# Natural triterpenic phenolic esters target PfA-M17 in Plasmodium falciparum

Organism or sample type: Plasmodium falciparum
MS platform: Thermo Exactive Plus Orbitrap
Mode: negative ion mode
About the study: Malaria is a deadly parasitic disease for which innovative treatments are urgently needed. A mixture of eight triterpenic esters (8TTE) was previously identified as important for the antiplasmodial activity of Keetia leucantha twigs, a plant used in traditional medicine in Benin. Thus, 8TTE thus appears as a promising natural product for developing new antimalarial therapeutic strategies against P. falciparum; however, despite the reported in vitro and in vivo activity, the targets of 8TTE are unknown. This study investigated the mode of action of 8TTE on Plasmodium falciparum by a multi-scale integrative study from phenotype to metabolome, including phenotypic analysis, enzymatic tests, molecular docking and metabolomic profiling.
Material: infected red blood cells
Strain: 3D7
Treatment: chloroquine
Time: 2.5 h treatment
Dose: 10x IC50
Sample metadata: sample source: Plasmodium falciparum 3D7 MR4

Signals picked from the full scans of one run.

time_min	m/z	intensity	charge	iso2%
16.07	535.084	9.5e5	2	-
16.15	388.270	7.5e5	1	-
16.18	319.212	3.0e6	1	1
16.18	273.182	8.5e5	1	4
16.18	374.254	4.8e5	1	-
16.18	327.198	4.7e5	1	-
16.19	261.134	2.1e6	1	-
16.19	389.302	5.4e5	1	-
16.21	432.260	1.0e6	1	3
16.25	459.343	7.2e5	1	4
16.25	517.421	7.0e5	1	5
16.25	264.244	6.8e5	1	-
16.27	355.260	7.8e5	1	-
16.28	359.255	1.8e6	1	-
16.28	457.328	5.4e5	1	-
16.29	314.197	1.5e6	1	-
16.29	403.555	1.0e6	2	-
16.29	296.186	6.2e5	1	-
16.30	808.117	1.3e6	1	6
16.31	290.197	7.4e5	1	-
16.32	404.265	4.3e6	1	-
16.33	431.275	6.3e5	1	-
16.34	533.416	1.1e6	1	6
16.35	407.284	1.4e6	-	-
16.37	476.370	2.6e6	1	4
16.37	501.335	5.0e5	1	-
16.38	306.192	6.1e5	1	-
16.38	448.291	5.4e5	1	-
16.39	282.147	3.5e6	1	32
16.39	350.218	6.1e5	1	-
16.40	357.312	3.4e6	1	2
16.41	387.286	9.6e5	1	-
16.41	515.406	6.7e5	1	-
16.42	287.197	3.3e6	1	-
16.42	268.228	2.7e6	1	1
16.42	359.124	1.0e6	1	-
16.42	393.289	6.6e5	1	29
16.42	505.349	6.1e5	1	-
16.43	420.260	2.8e6	1	3
16.43	258.170	2.7e6	1	-
16.43	263.153	5.1e5	1	31
16.44	270.243	1.5e6	1	-
16.45	401.338	5.8e5	-	-
16.45	401.265	5.5e5	1	-
16.48	351.265	5.9e5	1	-
16.51	634.320	2.8e6	1	6
16.51	296.223	4.6e5	1	-
16.53	274.166	2.3e6	1	-
16.53	447.307	7.8e5	1	-
16.54	259.166	1.3e6	1	-
16.54	295.142	4.4e5	1	34
16.55	270.171	5.1e5	1	-
16.55	415.317	4.4e5	1	-
16.57	355.296	7.0e5	1	-
16.60	628.647	5.3e5	2	-
16.61	459.307	2.7e6	1	4
16.61	440.312	5.6e5	1	-
16.62	266.176	5.3e5	1	-
16.63	425.265	4.8e5	1	-
16.65	345.275	5.1e5	1	-
16.65	344.244	4.4e5	1	-
16.66	314.197	1.5e6	1	-
16.66	285.254	8.3e5	1	-
16.69	547.432	2.7e6	1	5
16.69	528.437	7.2e5	1	5
16.69	272.186	7.1e5	-	-
16.69	302.196	6.7e5	1	-
16.69	584.500	5.3e5	1	-
16.71	343.260	2.4e6	1	2
16.71	545.416	7.0e5	1	-
16.72	289.165	8.0e5	1	-
16.78	294.111	4.3e5	1	31
16.80	258.134	5.3e5	1	-
16.82	332.261	4.6e5	1	-
16.83	559.395	6.7e5	1	7
16.83	533.416	4.8e5	1	-
16.86	445.698	3.0e6	2	-
16.86	892.403	1.4e6	1	12
16.89	601.515	1.8e6	1	8
16.90	286.166	8.9e5	1	-
16.91	401.338	6.5e5	1	-
16.91	314.269	5.5e5	1	-
16.92	278.176	7.5e5	1	-
16.93	459.380	2.1e6	1	4
16.93	544.432	5.8e5	1	5
16.93	286.202	4.6e5	-	-
16.93	445.364	4.3e5	1	-
16.96	261.134	1.8e6	1	-
16.99	529.421	2.4e6	1	5
16.99	284.187	2.0e6	1	-
17.00	387.286	1.1e6	1	3
17.02	429.369	2.9e6	1	4
17.02	264.137	8.5e5	1	33
17.03	499.411	3.4e6	1	5
17.03	316.212	1.5e6	1	-
17.03	252.196	7.0e5	1	-
17.07	513.390	2.8e6	1	5
17.08	250.181	4.5e5	1	-
17.10	443.348	1.1e6	1	-
17.10	531.400	5.9e5	1	-
17.13	397.306	3.7e6	1	3
17.14	258.134	2.8e6	1	-
17.14	487.302	4.4e5	1	-
17.15	284.258	6.9e5	1	-
17.16	332.261	9.0e5	1	-
17.17	497.395	8.4e5	1	5
17.18	272.186	4.6e6	1	1
17.18	483.416	1.0e6	1	5
17.20	300.218	4.8e5	-	-
17.21	302.160	7.0e5	1	-
17.23	258.170	7.8e5	1	-
17.28	343.260	1.5e6	1	-
17.30	262.165	4.7e5	1	-
17.32	427.280	5.0e5	1	-
17.32	420.286	4.9e5	1	-
17.33	332.207	3.0e6	1	-
17.33	441.296	2.0e6	1	4
17.33	339.301	7.9e5	1	-
17.33	375.278	4.7e5	1	-
17.34	545.344	3.0e6	1	5
17.34	399.322	2.7e6	1	2
17.34	459.307	1.1e6	1	-
17.34	368.184	7.5e5	1	32
17.34	425.302	6.5e5	1	-
17.34	371.254	5.0e5	1	-
17.35	425.265	1.8e6	1	3
17.36	552.437	1.3e6	1	6
17.36	529.012	9.7e5	1	-
17.37	278.176	2.0e6	1	-
17.37	338.197	1.2e6	1	-
17.37	491.312	9.5e5	1	6
17.37	512.406	5.0e5	1	-
17.37	271.239	4.6e5	-	-
17.39	359.291	3.2e6	1	2
17.40	353.280	3.1e6	1	2
17.40	299.270	1.9e6	1	-
17.40	422.302	7.7e5	1	-
17.42	260.150	1.4e6	1	-
17.42	296.186	1.3e6	1	-
17.44	340.249	5.0e5	1	-
17.44	453.442	4.4e5	1	-
17.46	428.312	6.9e5	1	-
17.48	274.202	3.2e6	1	-
17.48	485.432	9.1e5	1	-
17.48	356.207	4.7e5	1	-
17.49	266.212	7.1e5	1	-
17.50	499.411	4.0e6	1	5
17.50	332.261	1.9e6	1	4
17.50	457.401	5.7e5	1	-
17.50	331.264	4.4e5	-	-
17.50	355.223	4.4e5	1	-
17.51	314.197	2.4e6	1	-
17.51	316.212	2.3e6	1	-
17.51	284.259	1.2e6	1	-
17.51	429.369	1.0e6	1	-
17.51	433.356	4.4e5	1	31
17.52	264.137	5.5e5	1	34
17.55	284.186	3.4e6	1	-
17.55	310.238	4.8e5	1	-
17.56	282.243	1.7e6	1	-
17.56	335.210	8.3e5	1	31
17.57	387.286	5.0e5	1	-
17.58	299.233	6.4e5	-	-
17.58	600.495	4.7e5	1	-
17.59	543.401	8.5e5	1	-
17.60	302.160	5.8e5	1	-
17.61	278.116	8.2e5	1	35
17.62	527.405	4.0e6	1	5
17.62	473.322	3.5e6	1	4
17.62	350.920	2.4e6	-	-
17.62	436.318	2.1e6	1	-
17.62	459.307	2.1e6	1	-
17.62	441.333	1.7e6	1	-
17.62	308.147	1.5e6	1	-
17.62	424.090	1.1e6	1	-
17.62	525.354	9.6e5	1	-
17.62	441.297	8.3e5	1	-
17.62	483.307	7.8e5	1	-
17.62	452.313	7.5e5	1	16
17.62	511.338	4.8e5	1	-
17.62	485.322	4.3e5	1	-
17.63	288.162	2.3e6	-	-
17.63	385.270	2.2e6	1	-
17.63	439.281	1.8e6	1	-
17.63	475.278	1.7e6	1	-
17.63	331.172	7.8e5	1	-
17.63	386.254	5.8e5	1	-
17.63	540.365	5.3e5	1	-
17.63	287.166	5.1e5	-	-
17.63	413.347	4.6e5	-	-
17.64	522.354	8.2e5	1	-
17.64	262.121	6.7e5	1	37
17.64	454.327	5.7e5	1	-
17.65	442.281	9.9e5	1	-
17.65	400.233	7.6e5	1	-
17.65	471.343	7.0e5	1	-
17.65	467.312	5.6e5	-	-
17.65	425.302	5.5e5	1	-
17.65	402.249	4.9e5	1	-
17.66	457.328	2.0e6	1	4
